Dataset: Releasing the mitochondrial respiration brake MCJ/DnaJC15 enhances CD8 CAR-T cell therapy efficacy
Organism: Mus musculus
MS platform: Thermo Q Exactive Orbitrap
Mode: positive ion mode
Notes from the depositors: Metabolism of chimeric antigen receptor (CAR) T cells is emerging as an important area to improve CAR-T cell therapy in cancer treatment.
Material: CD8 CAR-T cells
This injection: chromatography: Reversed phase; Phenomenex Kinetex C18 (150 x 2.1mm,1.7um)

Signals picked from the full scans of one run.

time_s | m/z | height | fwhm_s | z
112 | 91.009 | 1.1e5 | 12 | -
112 | 311.146 | 7.4e4 | 6 | -
112 | 307.100 | 7.4e4 | 2 | -
112 | 123.081 | 5.6e4 | 12 | -
112 | 161.970 | 5.0e4 | 4 | -
112 | 302.145 | 4.4e4 | 1 | -
113 | 381.112 | 5.1e5 | 2 | 1
113 | 272.165 | 3.8e5 | 2 | -
113 | 117.960 | 3.1e5 | 10 | -
113 | 89.008 | 1.7e5 | 18 | -
113 | 296.243 | 1.6e5 | 3 | -
113 | 213.146 | 1.5e5 | 1 | -
113 | 119.014 | 1.5e5 | 11 | -
113 | 323.095 | 1.1e5 | 1 | -
113 | 69.994 | 7.0e4 | 7 | -
113 | 403.093 | 5.7e4 | 2 | -
113 | 247.022 | 5.1e4 | 2 | -
113 | 165.991 | 1.1e5 | 11 | -
113 | 92.504 | 1.1e5 | 8 | -
113 | 286.058 | 8.6e4 | 2 | -
113 | 451.766 | 7.5e4 | 6 | -
113 | 231.159 | 7.3e4 | 3 | -
113 | 365.241 | 4.9e4 | 3 | -
113 | 294.191 | 4.8e4 | 2 | -
113 | 167.986 | 4.6e4 | 7 | -
113 | 113.964 | 8.1e5 | 15 | -
113 | 355.064 | 6.5e5 | 2 | 1
113 | 271.151 | 3.7e5 | 3 | 1
113 | 160.043 | 2.3e5 | 2 | -
113 | 219.123 | 2.2e5 | 2 | -
113 | 264.181 | 1.4e5 | 2 | -
113 | 249.170 | 1.1e5 | 3 | -
113 | 176.071 | 8.0e4 | 1 | -
113 | 188.979 | 7.0e4 | 11 | -
113 | 284.058 | 6.3e4 | 2 | -
113 | 302.845 | 6.0e4 | 5 | -
113 | 101.012 | 4.7e4 | 3 | -
113 | 156.991 | 8.0e5 | 11 | -
113 | 241.105 | 7.9e5 | 2 | 1
113 | 139.988 | 5.4e5 | 12 | -
113 | 112.520 | 4.0e5 | 11 | -
113 | 113.060 | 2.5e5 | 3 | -
113 | 453.764 | 2.2e5 | 6 | 2
113 | 137.133 | 2.1e5 | 3 | -
113 | 441.246 | 1.9e5 | 3 | 1
113 | 236.149 | 1.5e5 | 1 | -
113 | 114.017 | 1.4e5 | 11 | -
113 | 101.509 | 1.3e5 | 11 | -
113 | 472.327 | 9.7e4 | 2 | -
113 | 269.136 | 9.3e4 | 7 | -
113 | 235.094 | 8.9e4 | 3 | -
113 | 332.155 | 7.7e4 | 2 | -
113 | 313.162 | 5.1e4 | 2 | -
113 | 318.140 | 5.0e4 | 2 | -
113 | 343.173 | 4.5e4 | 4 | -
114 | 246.243 | 8.9e5 | 2 | 1
114 | 115.076 | 6.6e5 | 4 | 1
114 | 438.758 | 3.3e5 | 7 | 2
114 | 285.131 | 3.2e5 | 2 | -
114 | 111.519 | 2.9e5 | 11 | -
114 | 207.018 | 2.7e5 | 11 | -
114 | 248.165 | 2.4e5 | 3 | -
114 | 456.126 | 1.9e5 | 2 | -
114 | 263.149 | 1.8e5 | 3 | -
114 | 138.055 | 1.3e5 | 2 | -
114 | 271.115 | 1.3e5 | 6 | -
114 | 198.149 | 1.2e5 | 3 | -
114 | 280.175 | 1.2e5 | 3 | -
114 | 303.058 | 1.0e5 | 12 | -
114 | 216.159 | 8.9e4 | 2 | -
114 | 430.761 | 8.4e4 | 6 | -
114 | 308.207 | 7.2e4 | 3 | -
114 | 238.141 | 6.0e4 | 2 | -
114 | 452.774 | 6.0e4 | 5 | -
114 | 320.132 | 5.8e4 | 3 | -
114 | 466.772 | 5.4e4 | 5 | -
114 | 181.988 | 5.1e4 | 5 | -
114 | 472.771 | 5.0e4 | 4 | -
114 | 111.969 | 4.7e4 | 5 | -
114 | 291.196 | 8.7e4 | 4 | -
114 | 184.001 | 7.1e4 | 6 | -
114 | 445.278 | 6.9e4 | 3 | -
114 | 120.045 | 6.7e4 | 2 | -
114 | 348.150 | 5.1e4 | 1 | -
114 | 311.233 | 5.0e4 | 2 | -
114 | 333.215 | 4.8e4 | 2 | -
114 | 274.144 | 4.7e4 | 2 | -
114 | 459.782 | 1.4e5 | 7 | -
114 | 227.164 | 9.2e4 | 5 | -
114 | 267.157 | 8.7e4 | 3 | -
114 | 151.112 | 5.0e4 | 3 | -
114 | 125.096 | 4.6e4 | 6 | -
114 | 153.055 | 4.5e4 | 2 | -
114 | 360.113 | 5.9e5 | 2 | 1
114 | 186.981 | 4.2e5 | 13 | -
114 | 243.120 | 4.1e5 | 2 | -
114 | 132.531 | 3.9e5 | 12 | -
114 | 345.227 | 2.9e5 | 4 | -
114 | 446.268 | 2.5e5 | 6 | 2
114 | 221.138 | 1.3e5 | 3 | -
114 | 171.102 | 1.0e5 | 8 | -
114 | 265.165 | 7.5e4 | 4 | -
114 | 297.147 | 6.8e4 | 6 | -
114 | 251.125 | 6.1e4 | 9 | -
114 | 271.202 | 5.8e4 | 2 | -
114 | 97.065 | 5.7e4 | 5 | -
114 | 238.165 | 5.5e4 | 2 | -
114 | 266.196 | 5.2e4 | 3 | -
114 | 279.120 | 5.0e4 | 5 | -
114 | 286.906 | 4.5e4 | 2 | -
115 | 141.983 | 2.1e5 | 12 | -
115 | 90.008 | 1.4e5 | 11 | -
115 | 186.222 | 7.7e4 | 4 | -
115 | 424.317 | 7.2e4 | 5 | 2
115 | 226.012 | 6.2e4 | 10 | -
115 | 199.169 | 6.2e4 | 5 | -
115 | 186.149 | 4.9e4 | 2 | -
115 | 486.343 | 4.7e4 | 2 | -
115 | 282.191 | 4.7e4 | 2 | -
115 | 273.097 | 4.7e4 | 7 | -
115 | 398.762 | 1.8e5 | 9 | -
115 | 458.774 | 1.3e5 | 7 | -
115 | 128.107 | 8.5e4 | 5 | -
115 | 345.188 | 7.2e4 | 2 | -
115 | 274.165 | 6.2e4 | 3 | -
115 | 309.227 | 1.2e6 | 3 | 1
115 | 331.209 | 9.3e5 | 3 | 1
115 | 445.766 | 4.6e5 | 6 | -
115 | 132.035 | 1.3e5 | 11 | -
115 | 354.285 | 1.1e5 | 3 | -
115 | 284.911 | 9.5e4 | 7 | -
115 | 313.237 | 9.3e4 | 4 | -
115 | 383.204 | 7.2e4 | 9 | -
115 | 460.283 | 7.1e4 | 8 | -
115 | 293.136 | 5.5e4 | 6 | -
115 | 133.033 | 5.2e4 | 5 | -
116 | 131.534 | 1.1e6 | 12 | -
116 | 127.112 | 6.5e5 | 3 | 1
116 | 114.074 | 3.8e5 | 9 | -
116 | 109.522 | 2.8e5 | 12 | -
116 | 145.122 | 2.1e5 | 3 | -
116 | 318.264 | 9.4e4 | 2 | -
116 | 165.091 | 8.4e4 | 6 | -
116 | 370.306 | 7.4e4 | 2 | -
116 | 193.122 | 6.1e4 | 14 | -
116 | 306.857 | 6.0e4 | 5 | -
116 | 346.230 | 5.5e4 | 3 | -
116 | 183.988 | 4.4e4 | 5 | -
116 | 185.115 | 8.8e5 | 3 | 1
116 | 325.249 | 7.7e5 | 2 | 1
116 | 163.133 | 7.5e5 | 3 | 1
116 | 347.231 | 7.1e5 | 2 | 1
116 | 212.164 | 2.5e5 | 2 | -
116 | 177.127 | 2.2e5 | 3 | -
116 | 230.175 | 1.7e5 | 3 | -
116 | 107.071 | 1.3e5 | 3 | -
116 | 157.122 | 1.2e5 | 5 | -
116 | 239.089 | 1.1e5 | 2 | -
116 | 211.133 | 1.1e5 | 15 | -
116 | 459.276 | 9.4e4 | 6 | -
116 | 399.264 | 8.7e4 | 10 | -
116 | 252.157 | 7.8e4 | 2 | -
116 | 174.149 | 6.8e4 | 3 | -
116 | 152.995 | 5.8e4 | 10 | -
116 | 89.060 | 5.2e4 | 2 | -
116 | 214.123 | 4.8e4 | 1 | -
116 | 257.136 | 5.3e5 | 3 | 1
116 | 367.209 | 5.3e5 | 2 | 1
116 | 240.672 | 3.8e5 | 2 | 2
116 | 235.154 | 2.4e5 | 3 | -
116 | 297.513 | 1.5e5 | 4 | -
116 | 167.107 | 1.2e5 | 9 | -
116 | 209.013 | 1.1e5 | 10 | -
116 | 296.146 | 7.7e4 | 6 | -
116 | 480.337 | 6.9e4 | 1 | -
116 | 139.112 | 6.8e4 | 5 | -
116 | 568.340 | 6.4e4 | 8 | -
116 | 142.123 | 5.3e4 | 3 | -
116 | 223.133 | 4.6e4 | 2 | -
116 | 207.159 | 5.8e5 | 2 | 1
116 | 327.217 | 3.2e5 | 3 | 1
116 | 518.322 | 2.8e5 | 8 | -
116 | 329.193 | 1.3e5 | 3 | -
116 | 371.240 | 1.2e5 | 3 | -
116 | 502.293 | 1.1e5 | 7 | -
116 | 400.764 | 1.0e5 | 5 | 2
116 | 224.186 | 9.9e4 | 2 | -
116 | 280.212 | 8.7e4 | 3 | -
116 | 211.095 | 8.4e4 | 2 | -
116 | 160.784 | 8.1e4 | 2 | -
116 | 292.841 | 6.8e4 | 6 | -
116 | 467.779 | 6.4e4 | 5 | -
116 | 408.250 | 6.3e4 | 6 | -
116 | 390.285 | 4.9e4 | 2 | -
116 | 151.075 | 4.4e4 | 3 | -
116 | 288.180 | 4.4e4 | 3 | -
117 | 229.141 | 3.7e5 | 3 | -
117 | 349.258 | 2.0e5 | 3 | -
117 | 228.121 | 1.3e5 | 1 | -
117 | 252.217 | 8.8e4 | 4 | -
117 | 206.139 | 8.3e4 | 2 | -
117 | 282.910 | 6.0e4 | 15 | -
117 | 149.060 | 6.1e5 | 3 | 1
117 | 173.081 | 2.2e5 | 3 | -
117 | 130.522 | 1.3e5 | 22 | -
117 | 113.023 | 1.1e5 | 4 | -
117 | 331.248 | 9.2e4 | 4 | -
117 | 183.078 | 5.7e5 | 3 | -
117 | 211.097 | 2.7e5 | 2 | -
117 | 99.014 | 8.1e4 | 3 | -
117 | 270.064 | 6.4e4 | 1 | -
117 | 269.100 | 1.5e5 | 2 | -
117 | 216.196 | 1.5e5 | 4 | -
117 | 498.346 | 1.2e5 | 11 | -
117 | 365.316 | 1.1e5 | 2 | -
117 | 510.137 | 9.0e4 | 3 | -
117 | 519.325 | 8.6e4 | 6 | -
117 | 183.138 | 7.5e4 | 13 | -
117 | 264.144 | 7.4e4 | 2 | -
117 | 197.117 | 6.8e4 | 10 | -
118 | 357.088 | 8.4e5 | 2 | 1
118 | 466.316 | 1.6e5 | 2 | -
118 | 216.530 | 1.3e5 | 2 | -
118 | 129.128 | 1.3e5 | 3 | -
118 | 236.043 | 1.3e5 | 2 | -
118 | 215.530 | 1.1e5 | 3 | -
118 | 352.133 | 1.0e5 | 2 | -
118 | 133.530 | 8.7e4 | 11 | -
118 | 380.164 | 6.9e4 | 2 | -
118 | 250.165 | 6.0e4 | 2 | -
118 | 243.159 | 4.4e4 | 2 | -
118 | 101.060 | 1.6e5 | 4 | -
118 | 407.748 | 1.3e5 | 8 | -
118 | 255.120 | 1.3e5 | 3 | -
118 | 200.165 | 1.0e5 | 3 | -
118 | 324.238 | 1.0e5 | 5 | -
118 | 326.178 | 9.5e4 | 4 | -
118 | 528.309 | 7.5e4 | 5 | -
118 | 161.096 | 6.9e4 | 4 | -
118 | 295.152 | 5.7e4 | 2 | -
118 | 279.180 | 4.2e5 | 3 | 1
118 | 301.162 | 3.9e5 | 3 | 1
118 | 266.173 | 3.5e5 | 2 | -
118 | 296.207 | 2.0e5 | 3 | -
118 | 384.296 | 1.9e5 | 4 | -
118 | 198.185 | 1.3e5 | 4 | -
118 | 389.251 | 1.3e5 | 4 | -
118 | 316.285 | 6.6e4 | 4 | -
119 | 84.286 | 7.9e5 | 3 | -
119 | 367.269 | 1.6e5 | 4 | -
119 | 301.285 | 1.6e5 | 3 | -
119 | 179.107 | 1.5e5 | 4 | -
119 | 521.343 | 8.2e4 | 12 | -
119 | 758.533 | 6.8e4 | 4 | -
119 | 207.138 | 6.0e4 | 7 | -
119 | 318.300 | 6.0e4 | 2 | -
119 | 639.407 | 4.7e4 | 2 | -
119 | 225.112 | 4.6e4 | 3 | -
119 | 427.267 | 1.1e6 | 2 | 1
119 | 152.016 | 4.0e5 | 3 | -
119 | 422.311 | 2.4e5 | 3 | -
119 | 213.112 | 1.2e5 | 3 | -
119 | 399.764 | 1.1e5 | 9 | -
119 | 99.014 | 8.6e4 | 7 | -
119 | 394.242 | 4.5e4 | 4 | -
119 | 497.343 | 7.7e5 | 11 | -
119 | 387.274 | 4.9e5 | 3 | 1
119 | 405.285 | 4.1e5 | 3 | 1
119 | 758.524 | 1.5e5 | 18 | -
119 | 285.290 | 1.3e5 | 3 | -
119 | 181.122 | 8.2e4 | 6 | -
119 | 652.383 | 7.6e4 | 12 | -
119 | 369.263 | 7.5e4 | 2 | -
119 | 372.347 | 5.6e4 | 2 | -
119 | 186.222 | 5.5e4 | 2 | -
119 | 100.014 | 5.0e4 | 2 | -
119 | 430.761 | 4.9e4 | 1 | -
119 | 450.343 | 4.5e4 | 2 | -
119 | 231.251 | 4.4e4 | 1 | -
119 | 465.254 | 6.1e5 | 3 | 1
119 | 544.340 | 3.3e5 | 9 | 1
119 | 520.340 | 2.7e5 | 12 | -
119 | 480.309 | 8.9e4 | 12 | -
119 | 880.478 | 7.4e4 | 9 | -
119 | 416.337 | 7.1e4 | 1 | -
119 | 178.099 | 6.6e4 | 2 | -
119 | 592.307 | 6.1e4 | 3 | -
119 | 324.202 | 5.9e4 | 3 | -
119 | 307.175 | 5.6e4 | 2 | -
119 | 199.133 | 5.2e4 | 5 | -
120 | 293.196 | 8.8e5 | 4 | 1
120 | 315.178 | 6.8e5 | 3 | 1
120 | 610.372 | 2.9e5 | 9 | -
120 | 171.149 | 2.6e5 | 43 | -
120 | 494.324 | 2.6e5 | 8 | -
120 | 272.258 | 1.6e5 | 3 | -
120 | 220.133 | 1.1e5 | 3 | -
120 | 338.254 | 1.1e5 | 2 | -
120 | 668.414 | 8.2e4 | 9 | -
120 | 726.435 | 6.8e4 | 6 | -
120 | 143.107 | 6.3e4 | 8 | -
120 | 265.201 | 4.9e4 | 2 | -
120 | 690.397 | 4.7e4 | 4 | -
120 | 310.222 | 3.1e5 | 4 | -
120 | 288.253 | 3.1e5 | 3 | -
120 | 294.191 | 6.1e4 | 2 | -
120 | 221.154 | 4.3e4 | 2 | -
120 | 725.557 | 1.2e5 | 14 | 1
120 | 478.329 | 1.1e5 | 8 | -
120 | 187.096 | 9.4e4 | 2 | -
120 | 304.285 | 8.8e4 | 3 | -
120 | 787.033 | 7.5e4 | 5 | -
120 | 344.213 | 7.4e4 | 4 | -
120 | 706.586 | 5.9e4 | 2 | -
120 | 346.295 | 1.7e5 | 2 | -
120 | 625.391 | 1.0e5 | 10 | -
120 | 393.740 | 1.0e5 | 7 | -
120 | 299.233 | 1.0e5 | 2 | -
120 | 688.418 | 9.6e4 | 14 | -
120 | 237.149 | 8.0e4 | 6 | -
120 | 678.434 | 8.0e4 | 14 | -
120 | 602.343 | 6.8e4 | 10 | -
121 | 729.591 | 6.5e5 | 13 | -
121 | 522.356 | 6.2e5 | 11 | 1
121 | 288.290 | 4.1e5 | 3 | 1
121 | 620.393 | 2.6e5 | 14 | -
121 | 200.237 | 2.1e5 | 3 | -
121 | 324.244 | 1.9e5 | 3 | -
121 | 596.356 | 1.6e5 | 10 | -
121 | 444.368 | 1.6e5 | 4 | -
121 | 263.082 | 1.4e5 | 2 | -
121 | 302.100 | 1.3e5 | 6 | -
121 | 256.263 | 1.2e5 | 8 | -
121 | 611.375 | 1.1e5 | 8 | -
121 | 243.123 | 9.5e4 | 4 | -
121 | 253.144 | 8.8e4 | 7 | -
121 | 255.159 | 8.2e4 | 6 | -
121 | 454.293 | 8.1e4 | 12 | -
121 | 84.285 | 7.2e4 | 18 | -
121 | 501.351 | 6.5e4 | 3 | -
121 | 664.419 | 6.5e4 | 12 | -
121 | 227.201 | 6.3e4 | 4 | -
121 | 886.544 | 6.1e4 | 5 | -
121 | 858.495 | 5.9e4 | 5 | -
121 | 244.264 | 4.0e5 | 3 | 1
121 | 255.123 | 3.7e5 | 3 | -
121 | 209.117 | 2.8e5 | 3 | -
121 | 277.105 | 2.5e5 | 3 | -
121 | 274.105 | 1.7e5 | 12 | -
121 | 682.429 | 8.5e4 | 11 | -
121 | 495.328 | 8.0e4 | 8 | -
121 | 692.414 | 7.8e4 | 10 | -
121 | 632.393 | 7.7e4 | 13 | -
121 | 442.338 | 7.6e4 | 3 | -
121 | 135.081 | 7.1e4 | 4 | -
121 | 634.409 | 6.7e4 | 12 | -
121 | 732.445 | 6.5e4 | 5 | -
121 | 762.456 | 5.0e4 | 5 | -
121 | 759.616 | 4.7e4 | 2 | -
121 | 674.402 | 4.6e4 | 4 | -
121 | 214.180 | 2.5e5 | 4 | -
121 | 365.278 | 2.4e5 | 2 | -
121 | 240.232 | 1.7e5 | 3 | -
121 | 638.403 | 1.5e5 | 13 | -
121 | 666.398 | 1.2e5 | 9 | -
121 | 900.522 | 8.8e4 | 14 | -
121 | 239.164 | 7.8e4 | 13 | -
121 | 566.345 | 6.2e4 | 4 | -
121 | 796.526 | 6.1e4 | 9 | -
121 | 730.594 | 3.1e5 | 12 | -
121 | 581.365 | 2.5e5 | 11 | -
121 | 354.249 | 2.2e5 | 3 | -
121 | 227.164 | 1.8e5 | 4 | -
121 | 583.256 | 1.4e5 | 2 | -
121 | 308.207 | 1.4e5 | 4 | -
121 | 359.204 | 1.4e5 | 4 | -
121 | 284.961 | 1.2e5 | 3 | -
121 | 317.196 | 1.0e5 | 2 | -
121 | 337.222 | 9.1e4 | 3 | -
121 | 718.429 | 7.8e4 | 12 | -
121 | 876.524 | 6.9e4 | 5 | -
121 | 253.180 | 6.1e4 | 7 | -
121 | 546.354 | 5.9e4 | 9 | -
121 | 828.538 | 5.8e4 | 4 | -
121 | 597.360 | 4.7e4 | 5 | -
122 | 813.685 | 2.4e5 | 12 | -
122 | 186.131 | 2.3e5 | 9 | -
122 | 313.162 | 1.4e5 | 3 | -
122 | 209.154 | 1.3e5 | 4 | -
122 | 606.377 | 1.2e5 | 11 | -
122 | 530.372 | 9.3e4 | 4 | -
122 | 371.317 | 8.2e4 | 12 | -
122 | 708.445 | 7.8e4 | 8 | -
122 | 213.601 | 7.8e4 | 2 | -
122 | 241.143 | 7.1e4 | 9 | -
122 | 637.391 | 6.8e4 | 12 | -
122 | 704.413 | 6.1e4 | 12 | -
122 | 66.042 | 5.9e4 | 11 | -
122 | 618.377 | 5.6e4 | 9 | -
122 | 616.359 | 1.1e5 | 13 | -
